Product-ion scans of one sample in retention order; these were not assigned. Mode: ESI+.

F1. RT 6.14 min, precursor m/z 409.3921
strong (>30%): 141.093 148.111 170.122 207.142 209.119 287.105 293.161 304.831 331.263 373.751

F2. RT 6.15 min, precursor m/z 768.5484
strong (>30%): 205.051 335.146 363.676 385.175 431.221 506.239 507.233 697.328 698.332 766.534

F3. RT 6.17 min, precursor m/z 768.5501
strong (>30%): 164.104 275.159 335.150 406.183 506.235 507.238 697.339 766.521
medium (5-30%): 335.118 407.191

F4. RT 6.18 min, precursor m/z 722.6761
strong (>30%): 133.107 247.209 253.115 295.226 375.245 673.300 675.382 681.149 701.764 705.486

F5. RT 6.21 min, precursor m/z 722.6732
strong (>30%): 163.111 217.169 226.943 235.128 248.208 272.098 324.141 373.164 375.244 709.535

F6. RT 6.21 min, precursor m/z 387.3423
strong (>30%): 148.123 163.098 223.064 230.948 289.247 305.262 339.185 349.181 371.238 385.233

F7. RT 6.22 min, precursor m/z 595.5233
strong (>30%): 183.103 216.092 228.142 242.083 260.131 385.240 469.237 509.276 510.275 591.508

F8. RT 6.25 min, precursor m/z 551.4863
strong (>30%): 155.179 200.100 211.133 275.115 276.166 277.116 301.139 361.153 444.153 475.232

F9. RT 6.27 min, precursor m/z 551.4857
strong (>30%): 174.142 200.101 201.081 215.080 331.185 399.050 420.920 430.345 523.174 528.361

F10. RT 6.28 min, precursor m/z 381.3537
strong (>30%): 301.142
medium (5-30%): 133.108 181.123 277.185 279.194 280.202 301.982 302.142 363.258 379.276

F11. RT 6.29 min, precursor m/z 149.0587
strong (>30%): 105.952 110.959 111.101 120.079 121.027 121.085 130.005 134.093 135.104 136.109

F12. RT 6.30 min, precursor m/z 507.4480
strong (>30%): 133.094 183.095 187.085 202.110 229.123 301.219 326.172 343.103 382.118 467.271

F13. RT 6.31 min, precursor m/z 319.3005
strong (>30%): 317.210
medium (5-30%): 92.054 95.084 111.080 157.108 250.145 257.193 261.046 265.151 315.227

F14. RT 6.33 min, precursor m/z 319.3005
strong (>30%): 317.208
medium (5-30%): 151.116 153.027 181.110 217.158 235.139 273.227 280.124 295.157 299.189

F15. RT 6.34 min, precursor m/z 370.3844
strong (>30%): 227.128
medium (5-30%): 91.055 121.064 127.154 149.025 165.093 228.132 297.129 305.208 368.317

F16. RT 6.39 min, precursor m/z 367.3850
strong (>30%): 227.128
medium (5-30%): 121.065 165.090 305.211 365.280
weak (<5%): 107.091 137.054 239.141 277.218 353.269

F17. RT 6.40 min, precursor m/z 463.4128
strong (>30%): 111.040 243.120 293.113 375.236 377.191 385.232 430.278 446.309 447.312 461.312

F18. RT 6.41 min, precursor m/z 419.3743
strong (>30%): 149.131 203.103 223.150 239.125 269.154 317.176 333.174 381.280 399.287 417.302

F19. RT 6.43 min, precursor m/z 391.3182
strong (>30%): 149.025 389.264
medium (5-30%): 129.979 136.920 138.049 157.101 167.033 349.152 363.387 376.220

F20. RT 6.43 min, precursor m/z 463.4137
strong (>30%): 127.037 133.084 137.134 154.073 186.079 206.089 299.098 301.211 337.158 461.352

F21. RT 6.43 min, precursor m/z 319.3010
strong (>30%): 317.209
medium (5-30%): 91.987 115.053 125.134 177.132 242.922 244.142 261.055 286.171 308.192

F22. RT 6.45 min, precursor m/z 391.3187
strong (>30%): 133.103 149.026 163.111 181.121 229.125 309.997 351.008 361.187 377.337 389.265

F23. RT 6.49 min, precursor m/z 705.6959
strong (>30%): 227.129
medium (5-30%): 121.064 134.089 165.090 228.131 353.267 354.274 363.175 375.253
weak (<5%): 409.217

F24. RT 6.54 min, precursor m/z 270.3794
strong (>30%): 56.993 121.062 125.023 135.006 165.058 177.135 196.213 210.159 241.010 268.274

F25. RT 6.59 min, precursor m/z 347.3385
strong (>30%): 189.134 196.823 237.181 270.315 271.319 273.158 310.256 312.805 329.246 345.236

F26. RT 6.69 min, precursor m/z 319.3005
strong (>30%): 147.080 151.116 167.070 192.150 217.150 221.150 243.219 247.092 277.048 317.210

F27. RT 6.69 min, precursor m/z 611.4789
strong (>30%): 176.114 178.117 269.056 294.162 322.163 325.211 398.214 405.234 461.262 609.383

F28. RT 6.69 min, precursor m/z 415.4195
strong (>30%): 133.078 186.146 243.179 271.156 272.152 321.274 343.259 373.273 395.295 397.306

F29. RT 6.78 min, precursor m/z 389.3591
strong (>30%): 178.993 243.210 255.845 369.229 373.331 387.253
medium (5-30%): 181.049 261.116 303.130 327.167

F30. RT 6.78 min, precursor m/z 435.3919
strong (>30%): 149.024 194.050 261.151 331.069 350.211 354.289 396.295 397.310 414.305 433.265

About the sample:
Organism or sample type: Cyanobacteria
MS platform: maXis
Preparation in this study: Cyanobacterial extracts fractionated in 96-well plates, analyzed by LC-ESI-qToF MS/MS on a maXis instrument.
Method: LC-ESI-qToF MS/MS, maXis
Data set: Cyanobacteria
Repository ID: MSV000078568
